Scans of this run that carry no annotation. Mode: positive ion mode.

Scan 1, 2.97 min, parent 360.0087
#Product m/z, INTENSITY
105.032, 0.12
106.033, 0.05
144.071, 0.06
163.075, 1.00
185.952, 0.05
197.011, 0.05
221.962, 0.07
233.905, 0.06
243.933, 0.08
252.166, 0.06
273.061, 0.05
285.884, 0.08
288.938, 0.09
327.996, 0.06

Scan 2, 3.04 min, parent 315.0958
#Product m/z, INTENSITY
105.034, 0.15
149.059, 1.00
150.063, 0.11
187.001, 0.01

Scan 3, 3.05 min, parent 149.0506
#Product m/z, INTENSITY
77.037, 0.14
78.985, 0.06
105.034, 1.00
147.051, 0.08

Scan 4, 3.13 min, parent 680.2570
#Product m/z, INTENSITY
209.118, 0.02
271.124, 0.02
287.726, 0.02
337.103, 0.46
338.108, 0.06
339.111, 0.02
364.887, 0.02
365.135, 1.00
366.141, 0.15
367.107, 0.02
367.136, 0.03
421.813, 0.02
444.416, 0.02
522.169, 0.02

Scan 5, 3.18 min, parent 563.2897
#Product m/z, INTENSITY
121.110, 0.31
161.095, 0.27
163.062, 0.53
230.948, 0.25
434.017, 0.28
439.185, 0.26
490.352, 0.26
526.758, 0.30
527.752, 0.39
535.774, 1.00
535.928, 0.26
536.256, 0.31
536.768, 0.40
556.769, 0.44

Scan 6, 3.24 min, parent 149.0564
#Product m/z, INTENSITY
105.034, 0.25
106.037, 0.04
123.984, 0.01
130.085, 0.01
132.003, 0.02
149.059, 1.00

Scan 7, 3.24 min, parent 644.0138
#Product m/z, INTENSITY
127.037, 0.07
149.062, 0.08
150.062, 0.12
218.016, 0.07
282.087, 0.12
299.137, 0.07
536.653, 0.09
596.575, 0.08
602.029, 0.08
617.893, 0.11
622.026, 0.22
638.280, 0.07
641.010, 0.15
644.007, 1.00

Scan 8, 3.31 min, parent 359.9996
#Product m/z, INTENSITY
90.054, 0.07
105.035, 0.16
127.112, 0.05
149.061, 0.05
154.132, 0.07
163.074, 1.00
164.078, 0.11
176.812, 0.06
197.013, 0.06
205.058, 0.05
242.978, 0.06
278.021, 0.06
283.112, 0.05
334.997, 0.05

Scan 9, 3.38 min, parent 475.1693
#Product m/z, INTENSITY
99.043, 0.06
101.067, 0.06
116.066, 0.06
121.031, 0.07
141.038, 0.06
160.931, 0.06
211.123, 0.06
226.110, 0.06
271.144, 0.20
284.113, 0.06
299.139, 1.00
300.144, 0.22
411.723, 0.06
475.168, 0.56

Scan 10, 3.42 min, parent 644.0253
#Product m/z, INTENSITY
149.059, 0.41
162.051, 0.27
294.939, 0.27
298.045, 0.26
374.064, 0.31
443.115, 0.26
479.040, 0.31
585.279, 0.29
602.013, 0.87
622.013, 0.47
623.038, 0.32
641.012, 1.00
641.349, 0.42
641.511, 0.64

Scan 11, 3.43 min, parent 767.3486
#Product m/z, INTENSITY
123.085, 0.10
210.062, 0.10
303.930, 0.10
331.040, 0.12
385.176, 0.15
518.907, 0.12
519.198, 1.00
520.203, 0.21
617.036, 0.11
622.033, 0.13
642.276, 0.12
643.273, 0.12
732.973, 0.10
765.334, 0.57

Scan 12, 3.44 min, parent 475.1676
#Product m/z, INTENSITY
145.098, 0.04
166.062, 0.05
189.065, 0.04
211.122, 0.10
225.101, 0.05
265.006, 0.06
283.162, 0.05
296.868, 0.05
299.140, 1.00
300.084, 0.08
300.139, 0.17
301.152, 0.07
371.066, 0.05
475.171, 0.32

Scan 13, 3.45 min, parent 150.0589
#Product m/z, INTENSITY
95.049, 0.05
98.945, 0.06
105.033, 1.00
106.036, 0.05
106.053, 0.09
109.060, 0.06
132.100, 0.04
134.059, 0.05
138.004, 0.05
139.992, 0.07
150.063, 0.34

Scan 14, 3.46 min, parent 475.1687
#Product m/z, INTENSITY
188.117, 0.04
240.124, 0.08
241.132, 0.04
271.144, 0.09
283.095, 0.04
299.139, 1.00
299.192, 0.05
300.135, 0.08
301.139, 0.04
379.968, 0.03
388.112, 0.04
411.067, 0.03
434.087, 0.04
475.172, 0.56

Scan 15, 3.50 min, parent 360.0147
#Product m/z, INTENSITY
105.005, 0.11
105.033, 0.17
163.076, 1.00
164.071, 0.09
164.925, 0.07
179.070, 0.08
238.105, 0.18
282.921, 0.08
288.991, 0.07
330.169, 0.07
343.166, 0.07
353.031, 0.10
358.176, 0.07
358.203, 0.08

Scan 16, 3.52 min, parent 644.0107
#Product m/z, INTENSITY
149.058, 0.17
285.984, 0.10
310.004, 0.12
315.128, 0.13
348.212, 0.11
380.970, 0.12
455.033, 0.12
544.602, 0.11
562.701, 0.11
602.030, 0.13
603.026, 0.11
621.645, 0.11
640.998, 0.13
644.014, 1.00

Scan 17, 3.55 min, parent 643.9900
#Product m/z, INTENSITY
149.060, 0.69
207.080, 0.55
208.977, 0.43
315.128, 0.51
338.112, 1.00
456.512, 0.45
569.449, 0.42
602.017, 0.52
603.028, 0.65
622.021, 0.43
633.332, 0.42
641.008, 0.63
641.352, 0.68
642.344, 0.51

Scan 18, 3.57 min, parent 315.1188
#Product m/z, INTENSITY
77.038, 0.01
105.034, 0.13
149.059, 1.00
150.061, 0.11

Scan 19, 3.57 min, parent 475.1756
#Product m/z, INTENSITY
133.977, 0.09
172.056, 0.09
227.965, 0.11
239.113, 0.08
266.026, 0.08
272.925, 0.08
281.123, 0.09
299.140, 1.00
300.138, 0.31
301.143, 0.13
322.233, 0.09
368.662, 0.08
438.122, 0.09
475.179, 0.09

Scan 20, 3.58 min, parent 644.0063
#Product m/z, INTENSITY
149.061, 0.10
157.098, 0.06
228.056, 0.06
258.058, 0.07
272.210, 0.06
327.191, 0.06
355.091, 0.07
448.065, 0.09
562.322, 0.06
602.029, 0.09
640.279, 0.06
640.995, 0.07
641.343, 0.11
644.013, 1.00

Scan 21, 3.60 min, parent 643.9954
#Product m/z, INTENSITY
195.051, 0.55
236.121, 0.44
269.939, 0.37
315.136, 0.46
337.116, 0.57
402.973, 0.35
459.479, 0.38
481.190, 0.35
514.837, 0.35
516.469, 0.66
548.578, 0.45
562.043, 0.57
641.002, 1.00
642.030, 0.46

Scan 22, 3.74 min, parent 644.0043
#Product m/z, INTENSITY
149.060, 0.10
254.992, 0.07
295.990, 0.07
306.008, 0.09
337.112, 0.11
403.273, 0.07
443.117, 0.07
484.141, 0.07
596.936, 0.07
601.232, 0.08
631.000, 0.07
641.006, 0.15
641.450, 0.09
644.011, 1.00

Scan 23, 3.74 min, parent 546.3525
#Product m/z, INTENSITY
155.083, 0.11
318.263, 0.10
337.103, 0.80
337.247, 0.12
338.110, 0.13
386.105, 0.15
395.127, 0.12
435.023, 0.12
493.337, 0.13
505.004, 0.12
509.061, 0.10
510.328, 0.20
529.350, 0.12
546.347, 1.00

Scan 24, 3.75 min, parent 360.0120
#Product m/z, INTENSITY
105.032, 0.15
139.112, 0.16
149.065, 0.14
163.075, 1.00
164.083, 0.09
173.076, 0.19
200.022, 0.11
243.123, 0.09
253.100, 0.09
255.110, 0.11
298.118, 0.13
300.119, 0.09
308.995, 0.09
343.166, 0.08

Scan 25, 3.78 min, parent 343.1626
#Product m/z, INTENSITY
93.067, 0.02
105.034, 0.15
163.074, 1.00
164.078, 0.13
170.000, 0.03
219.132, 0.02
238.993, 0.02
275.906, 0.02
279.979, 0.02
324.145, 0.03
326.155, 0.02
326.223, 0.04
333.128, 0.02
341.148, 0.03

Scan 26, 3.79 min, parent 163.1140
#Product m/z, INTENSITY
75.023, 0.42
105.031, 1.00
107.015, 0.63
109.076, 0.24
122.091, 0.64
137.049, 0.56
139.980, 0.25
148.069, 0.35

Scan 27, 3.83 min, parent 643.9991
#Product m/z, INTENSITY
149.058, 1.00
213.140, 0.76
279.011, 0.60
304.961, 0.62
315.937, 0.60
324.161, 0.66
332.142, 0.98
334.096, 0.91
337.037, 0.64
382.853, 0.77
415.319, 0.70
487.517, 0.60
502.236, 0.83
641.002, 0.85

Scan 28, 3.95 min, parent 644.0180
#Product m/z, INTENSITY
149.056, 0.19
224.108, 0.13
245.148, 0.10
276.849, 0.10
303.118, 0.11
334.100, 0.27
373.128, 0.11
527.160, 0.12
568.210, 0.10
569.010, 0.11
640.993, 0.13
641.018, 0.16
641.507, 0.12
644.014, 1.00

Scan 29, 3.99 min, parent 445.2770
#Product m/z, INTENSITY
149.059, 0.09
150.060, 0.09
206.016, 0.12
228.029, 0.08
265.162, 0.10
267.051, 0.11
315.098, 0.10
325.211, 0.10
358.044, 0.10
381.115, 0.10
389.164, 0.09
392.031, 0.11
407.051, 0.11
445.276, 1.00

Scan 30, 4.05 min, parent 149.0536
#Product m/z, INTENSITY
105.035, 1.00
106.036, 0.08

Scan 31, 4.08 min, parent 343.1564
#Product m/z, INTENSITY
105.034, 0.30
125.022, 0.02
141.091, 0.03
159.006, 0.03
163.075, 1.00
164.079, 0.21
235.962, 0.03
249.151, 0.03
254.878, 0.03
261.060, 0.03
297.106, 0.04
309.072, 0.03
339.089, 0.03
341.266, 0.03

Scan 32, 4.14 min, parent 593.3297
#Product m/z, INTENSITY
172.116, 0.03
254.986, 0.03
310.974, 0.03
343.081, 0.03
343.138, 0.03
343.166, 0.12
365.057, 0.03
377.915, 0.03
385.307, 0.03
431.273, 0.06
458.143, 0.03
591.252, 0.04
591.316, 0.08
593.329, 1.00

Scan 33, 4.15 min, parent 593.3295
#Product m/z, INTENSITY
151.982, 0.05
279.151, 0.04
323.107, 0.04
337.082, 0.04
337.102, 0.05
343.166, 0.20
344.168, 0.07
422.249, 0.04
459.889, 0.04
466.225, 0.05
590.313, 0.10
591.307, 0.09
591.510, 0.04
593.328, 1.00

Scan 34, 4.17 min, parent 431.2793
#Product m/z, INTENSITY
81.069, 0.07
120.081, 0.07
134.022, 0.10
138.045, 0.08
160.990, 0.07
172.124, 0.08
201.023, 0.08
219.014, 0.10
285.065, 0.10
323.014, 0.07
339.264, 0.10
414.236, 0.12
414.303, 0.17
431.275, 1.00

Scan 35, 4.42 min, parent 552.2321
#Product m/z, INTENSITY
142.951, 0.11
177.026, 0.11
247.013, 0.11
337.100, 0.13
395.225, 0.12
413.240, 0.30
431.249, 0.28
493.196, 0.27
511.202, 0.22
512.226, 0.13
529.214, 1.00
530.215, 0.24
531.218, 0.25
547.228, 0.10

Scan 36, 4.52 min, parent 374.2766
#Product m/z, INTENSITY
145.101, 0.06
159.116, 0.05
185.132, 0.04
199.148, 0.06
213.164, 0.07
227.179, 0.05
239.178, 0.10
245.153, 0.07
254.203, 0.07
273.184, 0.04
337.252, 0.06
355.263, 1.00
356.266, 0.30
374.278, 0.11

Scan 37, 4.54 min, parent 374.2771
#Product m/z, INTENSITY
145.101, 0.05
159.116, 0.05
185.132, 0.03
199.147, 0.05
213.163, 0.06
227.180, 0.04
239.179, 0.08
245.154, 0.07
254.201, 0.06
337.251, 0.05
355.263, 1.00
356.266, 0.27
357.271, 0.04
374.277, 0.09

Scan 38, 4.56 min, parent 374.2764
#Product m/z, INTENSITY
145.101, 0.06
159.116, 0.06
185.132, 0.04
199.147, 0.06
213.164, 0.05
227.179, 0.04
239.177, 0.08
245.152, 0.07
254.201, 0.06
337.253, 0.07
355.262, 1.00
356.266, 0.28
357.270, 0.04
374.278, 0.09

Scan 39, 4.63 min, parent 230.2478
#Product m/z, INTENSITY
106.036, 0.06
140.991, 0.07
141.025, 0.07
163.073, 0.06
168.995, 0.06
179.000, 0.06
185.033, 0.08
197.010, 0.08
199.006, 0.08
202.066, 0.06
212.238, 0.10
214.143, 0.05
215.023, 0.14
230.250, 1.00

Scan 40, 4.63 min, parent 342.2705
#Product m/z, INTENSITY
85.030, 0.06
105.035, 0.23
131.084, 0.05
135.114, 0.06
163.075, 1.00
164.080, 0.10
216.125, 0.05
240.226, 0.12
248.086, 0.05
249.921, 0.04
303.080, 0.07
318.911, 0.05
325.251, 0.10
340.115, 0.12

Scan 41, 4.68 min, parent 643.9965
#Product m/z, INTENSITY
149.062, 1.00
199.144, 0.39
203.006, 0.30
211.153, 0.39
225.086, 0.31
331.148, 0.41
337.100, 0.41
338.165, 0.39
344.781, 0.36
360.954, 0.31
363.259, 0.31
383.070, 0.30
412.867, 0.36
609.367, 0.37

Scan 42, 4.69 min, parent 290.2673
#Product m/z, INTENSITY
88.075, 0.05
93.072, 0.04
129.978, 0.04
234.024, 0.06
235.088, 0.04
236.956, 0.06
242.213, 0.05
242.247, 0.37
243.249, 0.06
246.155, 0.05
246.236, 0.05
251.059, 0.04
286.957, 0.05
290.266, 1.00

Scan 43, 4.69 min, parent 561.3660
#Product m/z, INTENSITY
119.086, 0.06
135.110, 0.14
158.927, 0.07
159.113, 0.07
268.955, 0.07
299.087, 0.10
326.319, 0.07
337.119, 0.16
367.337, 0.29
385.351, 0.07
417.084, 0.08
427.188, 0.06
449.000, 0.07
561.363, 1.00

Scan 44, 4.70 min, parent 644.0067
#Product m/z, INTENSITY
149.058, 0.26
179.010, 0.13
288.933, 0.14
325.123, 0.11
334.104, 0.13
341.158, 0.11
437.219, 0.09
463.278, 0.10
468.144, 0.10
547.481, 0.09
602.031, 0.20
622.026, 0.12
642.323, 0.17
644.009, 1.00

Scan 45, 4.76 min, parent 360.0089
#Product m/z, INTENSITY
105.033, 0.15
106.037, 0.12
107.039, 0.06
148.083, 0.10
149.061, 0.06
163.075, 1.00
165.084, 0.06
185.053, 0.06
213.102, 0.07
246.910, 0.06
247.929, 0.06
251.011, 0.10
321.008, 0.06
345.106, 0.06

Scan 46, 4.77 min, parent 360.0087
#Product m/z, INTENSITY
105.038, 0.05
139.005, 0.05
145.058, 0.06
163.074, 1.00
164.079, 0.10
226.978, 0.05
249.173, 0.07
250.946, 0.06
316.991, 0.05
323.012, 0.05
343.271, 0.06
348.891, 0.05
349.041, 0.05
357.253, 0.05

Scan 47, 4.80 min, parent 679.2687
#Product m/z, INTENSITY
184.069, 0.02
227.111, 0.02
337.102, 0.48
337.159, 0.02
338.110, 0.06
339.114, 0.02
365.063, 0.02
365.136, 1.00
366.138, 0.20
367.144, 0.02
485.911, 0.02
556.677, 0.02
568.975, 0.02
646.234, 0.02

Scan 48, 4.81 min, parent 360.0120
#Product m/z, INTENSITY
105.033, 0.30
111.117, 0.09
142.994, 0.10
151.082, 0.09
163.074, 1.00
164.074, 0.08
177.103, 0.11
294.914, 0.10
300.242, 0.10
328.091, 0.09
331.973, 0.11
342.265, 0.15
358.213, 0.09
358.249, 0.09

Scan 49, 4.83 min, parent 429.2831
#Product m/z, INTENSITY
105.066, 0.09
165.051, 0.08
185.135, 0.08
187.144, 0.11
243.938, 0.10
255.052, 0.08
267.977, 0.08
285.066, 0.08
317.037, 0.09
377.015, 0.08
413.302, 0.33
414.233, 0.10
427.264, 0.11
429.281, 1.00

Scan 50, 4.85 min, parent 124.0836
#Product m/z, INTENSITY
84.041, 0.02
124.086, 1.00

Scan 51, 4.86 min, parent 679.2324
#Product m/z, INTENSITY
189.130, 0.02
253.037, 0.03
337.105, 0.47
338.107, 0.06
365.135, 1.00
366.142, 0.29
368.149, 0.02
375.006, 0.02
376.729, 0.03
400.027, 0.02
493.258, 0.02
539.536, 0.05
546.441, 0.02
615.819, 0.02

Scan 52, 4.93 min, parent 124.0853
#Product m/z, INTENSITY
123.094, 0.08
123.965, 0.03
124.059, 0.11
124.086, 1.00

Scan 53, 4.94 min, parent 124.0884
#Product m/z, INTENSITY
83.061, 0.11
113.960, 0.05
124.086, 1.00

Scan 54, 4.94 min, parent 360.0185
#Product m/z, INTENSITY
105.034, 0.35
124.071, 0.06
151.005, 0.06
153.136, 0.06
162.899, 0.07
163.074, 1.00
189.044, 0.07
245.169, 0.07
259.067, 0.07
271.130, 0.08
303.012, 0.10
325.242, 0.06
350.157, 0.06
358.231, 0.09

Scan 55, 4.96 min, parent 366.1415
#Product m/z, INTENSITY
85.032, 0.06
85.096, 0.05
109.062, 0.05
120.082, 0.07
133.083, 0.05
181.123, 0.05
187.072, 0.06
200.795, 0.06
269.223, 0.06
305.167, 0.05
332.128, 0.07
335.949, 0.06
356.095, 0.05
366.137, 1.00

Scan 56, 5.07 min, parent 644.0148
#Product m/z, INTENSITY
204.024, 0.08
266.177, 0.10
311.142, 0.08
333.167, 0.07
337.103, 0.13
359.955, 0.07
375.261, 0.08
521.516, 0.08
554.184, 0.09
602.020, 0.11
640.317, 0.09
641.000, 0.11
642.029, 0.08
644.007, 1.00

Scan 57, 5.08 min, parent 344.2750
#Product m/z, INTENSITY
85.028, 0.14
105.005, 0.04
105.035, 0.15
106.033, 0.04
146.059, 0.04
163.076, 1.00
164.079, 0.10
182.069, 0.05
243.019, 0.04
263.051, 0.04
285.201, 0.05
287.219, 0.04
297.195, 0.05
344.279, 0.29

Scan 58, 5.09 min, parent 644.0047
#Product m/z, INTENSITY
95.082, 0.09
152.010, 0.09
158.117, 0.08
254.054, 0.08
283.138, 0.08
285.106, 0.08
302.945, 0.10
341.017, 0.08
524.486, 0.09
575.467, 0.12
610.327, 0.09
641.329, 0.10
642.012, 0.09
644.006, 1.00

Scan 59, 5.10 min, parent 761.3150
#Product m/z, INTENSITY
181.089, 0.08
297.120, 0.11
299.138, 1.00
300.145, 0.08
301.146, 0.10
461.992, 0.08
464.212, 0.07
475.173, 0.56
476.179, 0.09
510.244, 0.08
583.251, 0.29
584.256, 0.12
600.503, 0.07
759.284, 0.09

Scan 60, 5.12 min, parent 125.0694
#Product m/z, INTENSITY
80.052, 0.13
84.961, 0.34
102.958, 0.12
108.046, 0.27
113.034, 0.14
125.072, 1.00

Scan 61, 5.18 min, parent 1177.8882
#Product m/z, INTENSITY
195.138, 0.02
215.179, 0.02
243.211, 0.02
247.168, 0.02
275.202, 0.03
339.268, 0.03
357.279, 1.00
358.282, 0.25
359.285, 0.04
375.289, 0.10
376.291, 0.03
785.594, 0.32
786.597, 0.18
787.603, 0.05

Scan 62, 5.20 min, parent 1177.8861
#Product m/z, INTENSITY
181.122, 0.02
195.137, 0.02
215.179, 0.03
275.201, 0.02
339.267, 0.03
357.279, 1.00
358.282, 0.25
359.284, 0.02
375.290, 0.10
376.292, 0.02
393.304, 0.02
785.593, 0.32
786.597, 0.16
787.603, 0.05

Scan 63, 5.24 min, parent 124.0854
#Product m/z, INTENSITY
84.960, 0.05
100.939, 0.04
124.087, 1.00

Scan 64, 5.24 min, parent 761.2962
#Product m/z, INTENSITY
225.084, 0.10
228.119, 0.11
297.118, 0.14
299.139, 1.00
300.155, 0.19
445.243, 0.14
475.175, 0.84
476.178, 0.18
533.178, 0.11
583.171, 0.10
583.250, 0.17
583.278, 0.14
736.814, 0.11
759.295, 0.11

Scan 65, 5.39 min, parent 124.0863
#Product m/z, INTENSITY
83.061, 0.06
124.086, 1.00

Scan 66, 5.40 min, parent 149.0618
#Product m/z, INTENSITY
77.038, 0.02
103.964, 0.02
105.031, 0.13
123.950, 0.01
125.039, 0.02
149.060, 1.00

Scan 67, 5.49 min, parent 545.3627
#Product m/z, INTENSITY
104.107, 0.07
164.076, 0.07
184.083, 0.09
209.125, 0.08
233.093, 0.09
337.109, 0.22
338.100, 0.07
391.080, 0.08
491.072, 0.08
499.422, 0.09
507.179, 0.08
509.087, 0.08
543.352, 0.08
545.370, 1.00

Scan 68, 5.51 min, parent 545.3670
#Product m/z, INTENSITY
163.152, 0.10
184.077, 0.19
269.106, 0.11
303.374, 0.12
320.103, 0.12
337.098, 0.18
391.024, 0.09
422.014, 0.10
491.273, 0.10
503.315, 0.29
506.011, 0.10
511.859, 0.09
543.294, 0.11
545.365, 1.00

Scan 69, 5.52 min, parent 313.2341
#Product m/z, INTENSITY
105.034, 0.10
106.042, 0.03
131.057, 0.01
148.971, 0.01
149.059, 1.00
150.062, 0.03
182.055, 0.02
187.113, 0.03
188.105, 0.01
189.071, 0.01
209.104, 0.02
229.034, 0.02
258.094, 0.01
286.064, 0.01

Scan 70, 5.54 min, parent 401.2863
#Product m/z, INTENSITY
95.082, 0.05
115.962, 0.08
163.075, 0.05
177.019, 0.05
207.010, 0.06
245.911, 0.07
246.920, 0.14
305.030, 0.07
336.934, 0.06
339.185, 0.05
383.259, 0.07
399.229, 0.09
399.309, 0.20
401.287, 1.00

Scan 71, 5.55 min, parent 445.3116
#Product m/z, INTENSITY
149.057, 0.07
152.898, 0.08
226.035, 0.09
254.017, 0.06
259.030, 0.10
277.216, 0.05
359.058, 0.06
401.002, 0.06
401.240, 0.06
405.936, 0.06
407.051, 0.08
423.270, 0.07
443.333, 0.08
445.312, 1.00

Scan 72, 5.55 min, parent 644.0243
#Product m/z, INTENSITY
101.058, 0.09
149.058, 0.19
202.921, 0.12
299.147, 0.09
301.293, 0.09
302.152, 0.10
330.172, 0.16
337.104, 0.15
429.125, 0.09
459.936, 0.10
463.518, 0.10
548.639, 0.09
602.003, 0.11
644.016, 1.00

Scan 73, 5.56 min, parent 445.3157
#Product m/z, INTENSITY
146.060, 0.12
190.018, 0.10
235.069, 0.09
244.101, 0.13
261.053, 0.09
267.105, 0.11
284.989, 0.09
318.990, 0.10
399.071, 0.10
402.963, 0.11
416.987, 0.09
441.892, 0.09
443.334, 0.14
445.318, 1.00

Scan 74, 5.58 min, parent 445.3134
#Product m/z, INTENSITY
149.059, 0.12
197.011, 0.07
208.090, 0.09
229.119, 0.09
271.056, 0.08
285.059, 0.07
329.217, 0.07
337.117, 0.08
354.005, 0.09
402.001, 0.07
405.165, 0.07
408.045, 0.08
427.277, 0.10
445.312, 1.00

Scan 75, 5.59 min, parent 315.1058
#Product m/z, INTENSITY
105.034, 0.11
149.059, 1.00
150.063, 0.13
313.236, 0.02

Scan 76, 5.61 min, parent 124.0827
#Product m/z, INTENSITY
81.048, 0.51
83.062, 1.00
89.013, 0.86
107.050, 0.56

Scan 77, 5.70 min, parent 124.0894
#Product m/z, INTENSITY
107.061, 0.04
124.088, 1.00

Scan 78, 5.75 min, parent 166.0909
#Product m/z, INTENSITY
83.060, 0.08
84.078, 0.12
84.958, 0.35
85.041, 0.08
107.010, 0.08
124.087, 1.00
125.100, 0.08
148.090, 0.06
149.068, 0.12
150.066, 0.16
162.012, 0.12

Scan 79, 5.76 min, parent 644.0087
#Product m/z, INTENSITY
149.059, 0.25
164.879, 0.08
214.916, 0.10
267.054, 0.07
318.939, 0.07
394.924, 0.08
410.150, 0.09
421.102, 0.10
490.882, 0.09
522.265, 0.10
561.547, 0.09
595.368, 0.08
640.263, 0.08
644.014, 1.00

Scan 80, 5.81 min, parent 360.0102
#Product m/z, INTENSITY
131.003, 0.06
163.076, 1.00
185.108, 0.08
201.106, 0.06
223.200, 0.08
224.079, 0.15
237.100, 0.07
247.934, 0.08
252.128, 0.08
259.118, 0.10
281.188, 0.12
292.954, 0.08
293.054, 0.07
358.158, 0.08

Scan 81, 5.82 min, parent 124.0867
#Product m/z, INTENSITY
123.058, 0.06
123.089, 0.17
124.086, 1.00

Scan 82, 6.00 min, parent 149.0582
#Product m/z, INTENSITY
105.033, 0.24
110.084, 0.01
149.059, 1.00

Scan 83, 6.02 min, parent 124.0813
#Product m/z, INTENSITY
83.059, 0.76
84.958, 0.74
105.997, 0.82
107.060, 0.68
108.046, 0.59
121.074, 1.00

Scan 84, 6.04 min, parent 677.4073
#Product m/z, INTENSITY
184.074, 0.04
188.048, 0.04
337.105, 0.52
338.088, 0.03
338.117, 0.11
339.107, 0.04
365.134, 1.00
365.237, 0.03
366.135, 0.21
367.138, 0.04
537.487, 0.06
621.415, 0.03
631.402, 0.05
677.404, 0.24

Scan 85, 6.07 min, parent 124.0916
#Product m/z, INTENSITY
77.038, 1.00
109.019, 1.00
114.967, 0.50
115.966, 0.62
117.841, 0.84

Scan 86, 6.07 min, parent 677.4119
#Product m/z, INTENSITY
140.994, 0.03
153.011, 0.03
167.085, 0.03
167.985, 0.03
337.041, 0.04
337.104, 0.49
338.111, 0.07
365.134, 1.00
366.081, 0.03
366.142, 0.14
580.991, 0.03
631.406, 0.04
635.042, 0.03
677.406, 0.19

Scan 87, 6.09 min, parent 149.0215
#Product m/z, INTENSITY
105.034, 1.00
106.035, 0.15
108.080, 0.14
133.082, 0.13
139.010, 0.09

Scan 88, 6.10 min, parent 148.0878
#Product m/z, INTENSITY
77.042, 0.16
105.035, 1.00
123.963, 0.14
126.032, 0.10
148.089, 0.64

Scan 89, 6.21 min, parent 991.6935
#Product m/z, INTENSITY
104.105, 0.29
184.072, 0.61
286.981, 0.08
334.141, 0.08
335.143, 0.08
337.131, 0.09
350.132, 0.09
387.210, 0.08
496.341, 1.00
497.339, 0.14
517.268, 0.10
551.142, 0.09
625.328, 0.09
991.682, 0.42

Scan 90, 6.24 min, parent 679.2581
#Product m/z, INTENSITY
149.055, 0.02
236.131, 0.02
241.137, 0.02
254.962, 0.02
337.104, 0.64
338.106, 0.14
339.107, 0.03
365.136, 1.00
366.142, 0.21
400.917, 0.02
518.331, 0.02
538.511, 0.04
580.284, 0.03
666.894, 0.03

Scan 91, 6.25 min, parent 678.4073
#Product m/z, INTENSITY
337.105, 0.68
337.319, 0.03
338.103, 0.06
339.110, 0.05
361.173, 0.03
365.137, 1.00
366.138, 0.25
367.144, 0.04
497.322, 0.04
538.519, 0.03
593.754, 0.03
652.041, 0.02
675.470, 0.03
678.414, 0.03

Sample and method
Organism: Homo sapiens
MS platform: impact
Study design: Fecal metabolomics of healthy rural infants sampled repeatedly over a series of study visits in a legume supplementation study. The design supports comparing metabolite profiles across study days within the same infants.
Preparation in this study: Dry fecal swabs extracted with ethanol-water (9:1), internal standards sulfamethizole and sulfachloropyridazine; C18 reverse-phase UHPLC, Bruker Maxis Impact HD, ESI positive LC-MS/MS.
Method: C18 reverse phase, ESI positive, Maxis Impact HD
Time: day 6
Extract: ethanol-water (9:1)
Material: feces
Clinical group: healthy
Project: Malawi Legume Study
Keywords: Stool, metabolomics
